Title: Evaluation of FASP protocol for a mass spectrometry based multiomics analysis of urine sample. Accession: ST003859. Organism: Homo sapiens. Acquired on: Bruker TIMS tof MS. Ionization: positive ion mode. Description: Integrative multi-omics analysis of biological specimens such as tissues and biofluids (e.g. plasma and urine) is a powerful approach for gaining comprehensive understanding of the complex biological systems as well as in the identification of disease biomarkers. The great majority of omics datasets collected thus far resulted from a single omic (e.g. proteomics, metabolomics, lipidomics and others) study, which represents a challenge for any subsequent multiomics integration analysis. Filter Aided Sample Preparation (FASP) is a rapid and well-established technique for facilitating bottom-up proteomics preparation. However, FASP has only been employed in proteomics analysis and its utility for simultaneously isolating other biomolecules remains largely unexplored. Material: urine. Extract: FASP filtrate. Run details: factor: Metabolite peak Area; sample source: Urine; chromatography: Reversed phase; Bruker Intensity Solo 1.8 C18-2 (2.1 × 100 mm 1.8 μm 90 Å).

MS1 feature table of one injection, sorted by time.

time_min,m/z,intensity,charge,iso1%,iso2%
1.21,347.069,2.2e3,-,-,-
1.22,158.919,1.8e3,-,-,-
1.22,256.002,5.3e3,-,-,-
1.23,94.064,2.0e3,-,-,-
1.24,316.205,3.1e3,-,-,-
1.24,46.065,1.7e3,-,-,-
1.25,65.038,2.0e3,-,-,-
1.26,225.129,5.8e3,1,15,-
1.26,241.103,3.9e3,-,-,-
1.26,289.063,2.4e3,-,-,-
1.26,116.069,2.1e3,-,-,-
1.27,251.108,8.3e3,1,12,-
1.27,259.137,3.1e3,-,-,-
1.27,273.090,2.6e3,-,-,-
1.27,255.996,2.0e3,-,-,-
1.27,439.173,2.0e3,-,-,-
1.27,180.892,1.9e3,-,-,-
1.28,172.106,2.7e3,1,17,-
1.28,247.109,2.0e3,-,-,-
1.29,247.136,5.0e3,1,17,-
1.29,417.192,4.5e3,1,28,-
1.29,302.130,3.3e3,1,17,-
1.29,273.044,2.4e3,-,-,-
1.29,145.103,2.1e3,-,-,-
1.29,268.086,2.0e3,-,-,-
1.30,219.167,3.7e3,-,-,-
1.30,158.126,2.3e3,-,-,-
1.31,257.071,3.4e3,-,-,-
1.31,348.064,1.9e3,-,-,-
1.32,351.064,3.9e3,-,-,-
1.33,171.074,4.6e3,-,-,-
1.33,244.076,4.4e3,-,-,-
1.33,264.115,4.2e3,1,14,-
1.33,342.135,2.1e3,-,-,-
1.33,485.050,1.8e3,-,-,-
1.34,381.074,8.0e3,1,17,-
1.34,314.080,7.2e3,1,15,-
1.34,295.098,3.9e3,1,18,-
1.34,379.079,3.8e3,1,19,-
1.34,293.059,1.7e3,-,-,-
1.35,187.055,3.5e3,-,-,-
1.35,310.109,2.4e3,-,-,-
1.35,273.152,2.2e3,-,-,-
1.35,158.910,1.8e3,-,-,-
1.36,215.050,3.2e3,-,-,-
1.36,261.104,3.2e3,-,-,-
1.37,189.121,4.8e3,-,-,-
1.37,332.090,4.2e3,1,23,-
1.37,283.086,2.8e3,-,-,-
1.37,656.191,2.3e3,1,36,-
1.37,110.069,1.8e3,-,-,-
1.38,453.119,7.2e3,-,-,-
1.38,243.094,7.2e3,1,13,-
1.38,246.105,7.0e3,-,-,-
1.38,330.054,3.6e3,-,-,-
1.38,163.058,3.1e3,-,-,-
1.38,330.130,1.9e3,-,-,-
1.38,227.061,1.8e3,-,-,-
1.38,360.146,1.8e3,-,-,-
1.38,198.085,3.7e3,1,13,-
1.38,342.171,2.1e3,1,21,-
1.39,247.089,3.7e3,1,14,-
1.40,589.140,4.1e3,-,-,-
1.40,285.065,2.0e3,-,-,-
1.41,409.079,1.9e3,-,-,-
1.41,454.122,1.8e3,-,-,-
1.42,185.039,2.2e3,-,-,-
1.42,343.118,1.9e3,-,-,-
1.44,284.081,2.7e3,-,-,-
1.44,204.084,2.4e3,-,-,-
1.45,176.101,6.4e3,-,-,-
1.45,132.063,5.5e3,1,10,-
1.45,263.083,5.3e3,-,-,-
1.45,292.099,4.7e3,-,-,-
1.45,349.063,3.8e3,-,-,-
1.45,228.095,1.7e3,-,-,-
1.45,267.071,1.7e3,-,-,-
1.46,251.097,5.9e3,1,23,-
1.46,286.088,5.7e3,-,-,-
1.46,197.050,4.6e3,1,14,-
1.46,697.217,4.2e3,1,32,-
1.46,249.105,3.3e3,-,-,-
1.46,205.079,2.8e3,-,-,-
1.46,201.157,2.3e3,-,-,-
1.46,420.105,2.0e3,-,-,-
1.47,281.070,1.8e3,-,-,-
1.48,61.039,7.6e3,-,-,-
1.48,110.058,2.3e3,-,-,-
1.48,527.151,2.3e3,-,-,-
1.49,238.035,3.4e3,-,-,-
1.49,325.108,3.3e3,1,21,-
1.50,320.104,3.5e3,-,-,-
1.50,174.085,2.1e3,-,-,-
1.50,396.092,1.9e3,-,-,-
1.51,258.141,3.9e3,-,-,-
1.51,384.144,2.1e3,-,-,-
1.51,334.961,1.8e3,-,-,-
1.51,71.067,1.7e3,-,-,-
1.52,215.013,8.7e3,1,12,-
1.52,248.109,7.8e3,-,-,-
